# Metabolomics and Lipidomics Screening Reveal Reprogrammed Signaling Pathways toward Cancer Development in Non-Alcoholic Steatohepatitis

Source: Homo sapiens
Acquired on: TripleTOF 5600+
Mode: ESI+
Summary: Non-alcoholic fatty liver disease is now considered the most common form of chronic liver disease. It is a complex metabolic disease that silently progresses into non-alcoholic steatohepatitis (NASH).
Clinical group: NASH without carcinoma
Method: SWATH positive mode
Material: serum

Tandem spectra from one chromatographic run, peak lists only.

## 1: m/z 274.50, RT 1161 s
| m/z | rel. int. |
|---|---|
| 149.023 | 100 |
| 150.026 | 30 |
| 205.087 | 10 |
| 121.028 | 7 |
| 57.070 | 6 |
| 151.028 | 4 |
| 206.090 | 4 |
| 60.080 | 4 |

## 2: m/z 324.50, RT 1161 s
| m/z | rel. int. |
|---|---|
| 317.116 | 100 |
| 301.143 | 73 |
| 318.118 | 29 |
| 302.142 | 15 |
| 303.232 | 15 |
| 319.119 | 14 |
| 321.243 | 13 |
| 149.024 | 12 |
| 304.302 | 10 |
| 147.082 | 9 |
| 285.219 | 8 |
| 59.060 | 7 |
| 279.232 | 7 |
| 297.244 | 7 |
| 131.087 | 6 |
| 205.088 | 5 |
| 145.103 | 5 |
| 316.208 | 5 |
| 133.100 | 5 |
| 304.239 | 5 |
| 311.244 | 4 |
| 139.111 | 4 |

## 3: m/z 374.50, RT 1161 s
| m/z | rel. int. |
|---|---|
| 185.081 | 100 |
| 259.154 | 69 |
| 129.019 | 63 |
| 359.200 | 60 |
| 149.024 | 52 |
| 361.218 | 51 |
| 355.284 | 30 |
| 163.076 | 25 |
| 356.387 | 21 |
| 301.142 | 15 |
| 129.057 | 15 |
| 331.266 | 14 |
| 139.004 | 14 |
| 365.150 | 14 |
| 362.278 | 14 |
| 186.081 | 13 |
| 369.245 | 13 |
| 133.093 | 13 |
| 356.297 | 12 |
| 112.894 | 12 |
| 167.033 | 12 |
| 299.165 | 12 |

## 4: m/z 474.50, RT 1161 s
| m/z | rel. int. |
|---|---|
| 341.306 | 100 |
| 445.119 | 39 |
| 342.310 | 35 |
| 464.313 | 32 |
| 341.017 | 28 |
| 397.311 | 25 |
| 184.073 | 20 |
| 429.091 | 19 |
| 465.333 | 18 |
| 227.201 | 15 |
| 471.291 | 15 |
| 430.098 | 14 |
| 342.023 | 14 |
| 458.309 | 12 |
| 446.124 | 11 |
| 466.318 | 11 |
| 398.315 | 11 |
| 221.083 | 11 |
| 369.124 | 10 |
| 447.114 | 10 |
| 462.160 | 10 |
| 295.104 | 10 |

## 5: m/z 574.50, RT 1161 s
| m/z | rel. int. |
|---|---|
| 317.117 | 100 |
| 562.330 | 80 |
| 301.143 | 74 |
| 563.331 | 25 |
| 341.308 | 25 |
| 318.123 | 24 |
| 503.256 | 18 |
| 302.146 | 15 |
| 565.319 | 13 |
| 279.162 | 12 |
| 564.332 | 11 |
| 319.116 | 11 |
| 149.023 | 6 |
| 504.258 | 5 |
| 205.087 | 4 |
| 564.271 | 4 |
| 403.147 | 4 |
| 155.012 | 4 |
| 162.956 | 4 |
| 505.257 | 3 |
| 570.422 | 3 |
| 558.237 | 3 |

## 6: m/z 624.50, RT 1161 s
| m/z | rel. int. |
|---|---|
| 341.305 | 100 |
| 610.178 | 49 |
| 583.321 | 46 |
| 355.069 | 40 |
| 342.308 | 30 |
| 562.321 | 28 |
| 611.185 | 28 |
| 612.180 | 21 |
| 613.202 | 18 |
| 565.300 | 17 |
| 584.330 | 15 |
| 546.350 | 14 |
| 601.330 | 12 |
| 356.069 | 12 |
| 221.084 | 12 |
| 614.198 | 11 |
| 607.385 | 9 |
| 544.348 | 9 |
| 284.336 | 9 |
| 357.073 | 8 |
| 604.413 | 8 |
| 602.330 | 7 |

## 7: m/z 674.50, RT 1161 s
| m/z | rel. int. |
|---|---|
| 562.320 | 100 |
| 184.072 | 81 |
| 429.093 | 58 |
| 666.337 | 46 |
| 355.064 | 42 |
| 664.440 | 39 |
| 651.418 | 37 |
| 653.439 | 37 |
| 661.273 | 32 |
| 503.247 | 32 |
| 652.376 | 31 |
| 383.206 | 28 |
| 666.438 | 27 |
| 663.432 | 27 |
| 341.016 | 27 |
| 600.466 | 26 |
| 546.352 | 25 |
| 284.323 | 23 |
| 430.098 | 23 |
| 563.345 | 22 |
| 662.262 | 20 |
| 221.082 | 19 |

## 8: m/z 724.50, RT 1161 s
| m/z | rel. int. |
|---|---|
| 703.573 | 100 |
| 184.074 | 77 |
| 704.576 | 43 |
| 562.318 | 13 |
| 705.587 | 12 |
| 722.506 | 6 |
| 185.077 | 6 |
| 682.448 | 5 |
| 701.555 | 5 |
| 563.333 | 5 |
| 701.372 | 4 |
| 708.505 | 4 |
| 710.423 | 4 |
| 709.418 | 3 |
| 718.578 | 3 |
| 706.576 | 3 |
| 721.374 | 3 |
| 713.349 | 3 |
| 702.440 | 3 |
| 702.563 | 3 |
| 684.461 | 3 |
| 564.329 | 3 |

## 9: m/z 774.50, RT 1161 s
| m/z | rel. int. |
|---|---|
| 184.073 | 100 |
| 760.585 | 92 |
| 761.591 | 50 |
| 756.549 | 31 |
| 758.569 | 29 |
| 757.567 | 22 |
| 758.225 | 17 |
| 562.326 | 16 |
| 762.601 | 16 |
| 768.591 | 15 |
| 759.208 | 13 |
| 772.579 | 11 |
| 769.584 | 9 |
| 766.528 | 9 |
| 759.557 | 8 |
| 185.077 | 7 |
| 284.334 | 6 |
| 761.199 | 6 |
| 735.435 | 6 |
| 503.116 | 6 |
| 751.459 | 5 |
| 770.540 | 4 |

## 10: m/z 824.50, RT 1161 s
| m/z | rel. int. |
|---|---|
| 806.570 | 100 |
| 810.589 | 57 |
| 807.570 | 56 |
| 184.074 | 37 |
| 808.573 | 22 |
| 812.617 | 15 |
| 811.612 | 14 |
| 562.333 | 14 |
| 811.557 | 9 |
| 822.519 | 9 |
| 820.537 | 8 |
| 804.577 | 7 |
| 809.585 | 7 |
| 564.327 | 6 |
| 563.339 | 4 |
| 816.544 | 4 |
| 818.548 | 4 |
| 807.357 | 4 |
| 820.613 | 4 |
| 785.437 | 3 |
| 679.261 | 3 |
| 820.386 | 3 |

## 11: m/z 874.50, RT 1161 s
| m/z | rel. int. |
|---|---|
| 854.577 | 100 |
| 562.325 | 83 |
| 855.581 | 29 |
| 870.566 | 17 |
| 284.334 | 16 |
| 503.250 | 15 |
| 618.441 | 14 |
| 856.562 | 13 |
| 662.422 | 13 |
| 863.512 | 12 |
| 678.268 | 11 |
| 563.327 | 11 |
| 854.488 | 11 |
| 627.532 | 11 |
| 546.340 | 10 |
| 850.585 | 10 |
| 547.344 | 9 |
| 861.469 | 8 |
| 740.364 | 7 |
| 285.336 | 7 |
| 504.254 | 7 |
| 546.376 | 7 |

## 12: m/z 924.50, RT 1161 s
| m/z | rel. int. |
|---|---|
| 562.327 | 100 |
| 919.539 | 98 |
| 563.335 | 39 |
| 920.538 | 38 |
| 922.028 | 32 |
| 919.997 | 24 |
| 905.533 | 23 |
| 284.329 | 21 |
| 901.590 | 20 |
| 742.544 | 19 |
| 906.241 | 19 |
| 910.460 | 19 |
| 564.344 | 18 |
| 922.600 | 17 |
| 910.225 | 17 |
| 754.332 | 15 |
| 921.553 | 15 |
| 674.393 | 15 |
| 694.401 | 14 |
| 915.889 | 14 |
| 888.227 | 14 |
| 565.341 | 14 |

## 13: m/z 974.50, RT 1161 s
| m/z | rel. int. |
|---|---|
| 562.324 | 100 |
| 563.330 | 41 |
| 965.584 | 33 |
| 956.157 | 29 |
| 961.527 | 28 |
| 964.566 | 27 |
| 958.145 | 27 |
| 674.406 | 25 |
| 963.523 | 25 |
| 694.401 | 24 |
| 558.221 | 22 |
| 966.584 | 21 |
| 963.581 | 21 |
| 741.542 | 20 |
| 503.262 | 20 |
| 961.011 | 19 |
| 954.665 | 19 |
| 692.388 | 18 |
| 926.200 | 17 |
| 618.427 | 17 |
| 560.588 | 16 |
| 946.171 | 16 |

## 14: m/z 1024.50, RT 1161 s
| m/z | rel. int. |
|---|---|
| 562.329 | 100 |
| 563.327 | 32 |
| 1007.599 | 19 |
| 1018.419 | 18 |
| 1019.857 | 14 |
| 1010.786 | 14 |
| 524.374 | 14 |
| 546.361 | 12 |
| 1006.690 | 12 |
| 1007.470 | 11 |
| 1010.600 | 11 |
| 564.328 | 11 |
| 1001.602 | 11 |
| 956.163 | 10 |
| 695.247 | 10 |
| 958.149 | 10 |
| 741.528 | 9 |
| 1021.522 | 9 |
| 1021.793 | 9 |
| 1020.818 | 9 |
| 1014.925 | 9 |
| 1007.564 | 9 |

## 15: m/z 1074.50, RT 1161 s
| m/z | rel. int. |
|---|---|
| 562.329 | 100 |
| 1059.719 | 39 |
| 563.331 | 35 |
| 1053.934 | 30 |
| 1052.889 | 27 |
| 1063.346 | 24 |
| 1051.581 | 24 |
| 1060.680 | 22 |
| 743.541 | 21 |
| 1054.966 | 20 |
| 564.324 | 19 |
| 1065.533 | 17 |
| 1069.702 | 16 |
| 1052.555 | 15 |
| 558.231 | 14 |
| 741.541 | 13 |
| 1066.289 | 12 |
| 1059.503 | 12 |
| 503.246 | 12 |
| 976.117 | 12 |
| 361.247 | 12 |
| 482.319 | 10 |

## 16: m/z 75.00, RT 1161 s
| m/z | rel. int. |
|---|---|
| 59.050 | 100 |
| 53.003 | 18 |
| 69.045 | 16 |
| 60.053 | 11 |
| 61.029 | 11 |
| 70.067 | 10 |
| 53.039 | 9 |
| 54.009 | 7 |
| 65.040 | 6 |
| 60.081 | 5 |
| 56.049 | 4 |
| 72.045 | 4 |
| 58.068 | 3 |
| 51.023 | 3 |

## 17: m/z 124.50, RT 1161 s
| m/z | rel. int. |
|---|---|
| 121.028 | 100 |
| 65.038 | 95 |
| 93.033 | 25 |
| 118.086 | 17 |
| 58.065 | 16 |
| 80.025 | 11 |
| 59.049 | 11 |
| 72.080 | 10 |
| 122.031 | 7 |
| 66.041 | 7 |
| 108.079 | 4 |
| 59.072 | 4 |
| 114.091 | 3 |
| 61.027 | 3 |
| 77.038 | 3 |
| 56.050 | 2 |
| 91.056 | 2 |
| 53.001 | 2 |
| 57.071 | 2 |
| 79.057 | 2 |
| 118.054 | 2 |
| 94.036 | 2 |

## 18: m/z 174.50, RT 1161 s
| m/z | rel. int. |
|---|---|
| 149.023 | 100 |
| 150.025 | 31 |
| 121.028 | 26 |
| 65.039 | 24 |
| 158.153 | 14 |
| 93.034 | 8 |
| 135.045 | 7 |
| 66.041 | 6 |
| 122.029 | 6 |
| 77.038 | 3 |
| 105.068 | 3 |
| 172.161 | 3 |
| 107.049 | 3 |
| 80.024 | 3 |
| 151.030 | 3 |
| 91.052 | 2 |
| 135.102 | 2 |
| 158.090 | 2 |
| 170.097 | 2 |
| 131.082 | 2 |
| 130.068 | 2 |
| 73.064 | 2 |

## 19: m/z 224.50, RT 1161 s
| m/z | rel. int. |
|---|---|
| 149.023 | 100 |
| 150.026 | 18 |
| 121.029 | 16 |
| 205.161 | 6 |
| 65.039 | 5 |
| 57.071 | 4 |
| 159.067 | 3 |
| 93.034 | 3 |
| 219.175 | 2 |
| 220.180 | 2 |

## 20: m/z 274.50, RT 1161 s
| m/z | rel. int. |
|---|---|
| 149.024 | 100 |
| 150.027 | 37 |
| 205.087 | 10 |
| 121.030 | 9 |
| 57.071 | 6 |
| 151.030 | 4 |
| 60.082 | 4 |
| 206.092 | 4 |

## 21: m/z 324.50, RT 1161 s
| m/z | rel. int. |
|---|---|
| 317.117 | 100 |
| 301.143 | 64 |
| 318.122 | 28 |
| 319.116 | 19 |
| 321.244 | 19 |
| 302.146 | 18 |
| 303.232 | 17 |
| 149.023 | 11 |
| 297.242 | 9 |
| 304.304 | 8 |
| 279.234 | 8 |
| 304.238 | 8 |
| 147.083 | 7 |
| 139.112 | 7 |
| 322.247 | 7 |
| 145.102 | 6 |
| 300.996 | 6 |
| 131.086 | 6 |
| 305.256 | 5 |
| 285.219 | 5 |
| 112.897 | 4 |
| 307.255 | 4 |

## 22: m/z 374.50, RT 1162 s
| m/z | rel. int. |
|---|---|
| 185.080 | 100 |
| 129.018 | 99 |
| 149.023 | 71 |
| 359.201 | 61 |
| 361.224 | 60 |
| 259.154 | 59 |
| 163.075 | 46 |
| 355.286 | 33 |
| 356.387 | 24 |
| 341.096 | 23 |
| 112.895 | 19 |
| 273.067 | 19 |
| 369.248 | 17 |
| 301.140 | 16 |
| 129.056 | 15 |
| 260.159 | 14 |
| 199.075 | 14 |
| 186.086 | 14 |
| 362.240 | 13 |
| 365.200 | 13 |
| 199.924 | 13 |
| 147.114 | 13 |

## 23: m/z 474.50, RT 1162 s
| m/z | rel. int. |
|---|---|
| 341.306 | 100 |
| 464.315 | 50 |
| 397.306 | 40 |
| 341.020 | 22 |
| 227.200 | 22 |
| 342.315 | 22 |
| 429.086 | 16 |
| 398.312 | 16 |
| 465.323 | 16 |
| 445.121 | 16 |
| 446.119 | 15 |
| 184.075 | 13 |
| 421.272 | 12 |
| 453.201 | 11 |
| 342.020 | 10 |
| 469.198 | 10 |
| 471.290 | 10 |
| 466.313 | 9 |
| 459.167 | 8 |
| 462.148 | 8 |
| 458.330 | 8 |
| 455.321 | 8 |

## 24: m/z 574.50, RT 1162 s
| m/z | rel. int. |
|---|---|
| 317.117 | 100 |
| 562.331 | 79 |
| 301.143 | 63 |
| 318.120 | 30 |
| 563.333 | 30 |
| 503.255 | 26 |
| 341.306 | 23 |
| 319.118 | 17 |
| 302.147 | 17 |
| 279.163 | 15 |
| 565.319 | 12 |
| 564.336 | 12 |
| 504.255 | 6 |
| 149.024 | 5 |
| 205.088 | 5 |
| 403.144 | 5 |
| 564.271 | 4 |
| 155.010 | 4 |
| 162.956 | 4 |
| 566.330 | 4 |
| 570.428 | 3 |
| 280.166 | 3 |

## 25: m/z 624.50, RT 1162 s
| m/z | rel. int. |
|---|---|
| 341.305 | 100 |
| 610.183 | 56 |
| 583.319 | 48 |
| 611.186 | 41 |
| 355.069 | 33 |
| 562.327 | 29 |
| 342.307 | 23 |
| 613.194 | 22 |
| 565.313 | 20 |
| 612.184 | 19 |
| 546.359 | 13 |
| 584.331 | 13 |
| 356.071 | 12 |
| 221.084 | 12 |
| 620.422 | 10 |
| 607.375 | 10 |
| 611.352 | 9 |
| 601.340 | 9 |
| 281.049 | 9 |
| 155.010 | 9 |
| 357.068 | 9 |
| 544.336 | 9 |

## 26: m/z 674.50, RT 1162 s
| m/z | rel. int. |
|---|---|
| 184.072 | 100 |
| 562.320 | 70 |
| 664.440 | 67 |
| 429.089 | 67 |
| 399.173 | 50 |
| 655.375 | 47 |
| 656.365 | 45 |
| 341.016 | 44 |
| 667.446 | 44 |
| 653.455 | 39 |
| 658.440 | 37 |
| 564.318 | 36 |
| 670.468 | 36 |
| 665.427 | 36 |
| 355.069 | 35 |
| 651.425 | 33 |
| 661.256 | 32 |
| 383.193 | 32 |
| 672.455 | 30 |
| 663.438 | 30 |
| 563.328 | 30 |
| 430.091 | 29 |

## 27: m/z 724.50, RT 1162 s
| m/z | rel. int. |
|---|---|
| 703.580 | 100 |
| 184.074 | 70 |
| 704.582 | 51 |
| 705.587 | 16 |
| 562.328 | 14 |
| 722.505 | 8 |
| 185.076 | 7 |
| 718.536 | 6 |
| 563.334 | 6 |
| 701.570 | 6 |
| 682.456 | 5 |
| 708.437 | 5 |
| 503.251 | 5 |
| 707.460 | 4 |
| 701.426 | 3 |
| 706.564 | 3 |
| 666.489 | 3 |
| 702.538 | 3 |
| 546.364 | 3 |
| 383.204 | 3 |
| 284.333 | 3 |
| 558.230 | 3 |

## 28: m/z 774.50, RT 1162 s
| m/z | rel. int. |
|---|---|
| 760.587 | 100 |
| 184.075 | 86 |
| 761.589 | 48 |
| 758.569 | 38 |
| 756.562 | 34 |
| 768.582 | 21 |
| 562.333 | 15 |
| 766.536 | 15 |
| 762.597 | 14 |
| 757.558 | 12 |
| 758.237 | 11 |
| 759.225 | 11 |
| 769.589 | 10 |
| 759.575 | 9 |
| 772.579 | 9 |
| 752.522 | 9 |
| 760.226 | 7 |
| 767.544 | 7 |
| 284.335 | 6 |
| 563.338 | 6 |
| 761.229 | 6 |
| 770.611 | 6 |

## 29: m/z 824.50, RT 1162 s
| m/z | rel. int. |
|---|---|
| 806.569 | 100 |
| 807.565 | 57 |
| 810.573 | 49 |
| 184.073 | 44 |
| 811.583 | 32 |
| 808.582 | 22 |
| 562.321 | 19 |
| 812.592 | 13 |
| 563.325 | 9 |
| 822.553 | 9 |
| 809.573 | 7 |
| 821.509 | 6 |
| 818.502 | 6 |
| 819.516 | 5 |
| 805.595 | 5 |
| 813.511 | 5 |
| 820.509 | 5 |
| 815.446 | 5 |
| 765.486 | 5 |
| 813.608 | 5 |
| 677.256 | 5 |
| 766.461 | 4 |

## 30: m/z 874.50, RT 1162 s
| m/z | rel. int. |
|---|---|
| 854.582 | 100 |
| 562.320 | 63 |
| 855.588 | 54 |
| 284.329 | 31 |
| 858.501 | 21 |
| 546.356 | 18 |
| 850.578 | 16 |
| 869.592 | 16 |
| 564.324 | 15 |
| 863.610 | 15 |
| 869.102 | 14 |
| 859.545 | 14 |
| 857.559 | 13 |
| 642.446 | 12 |
| 856.577 | 12 |
| 563.341 | 12 |
| 632.423 | 11 |
| 588.522 | 10 |
| 868.031 | 10 |
| 616.452 | 10 |
| 674.434 | 10 |
| 785.426 | 10 |
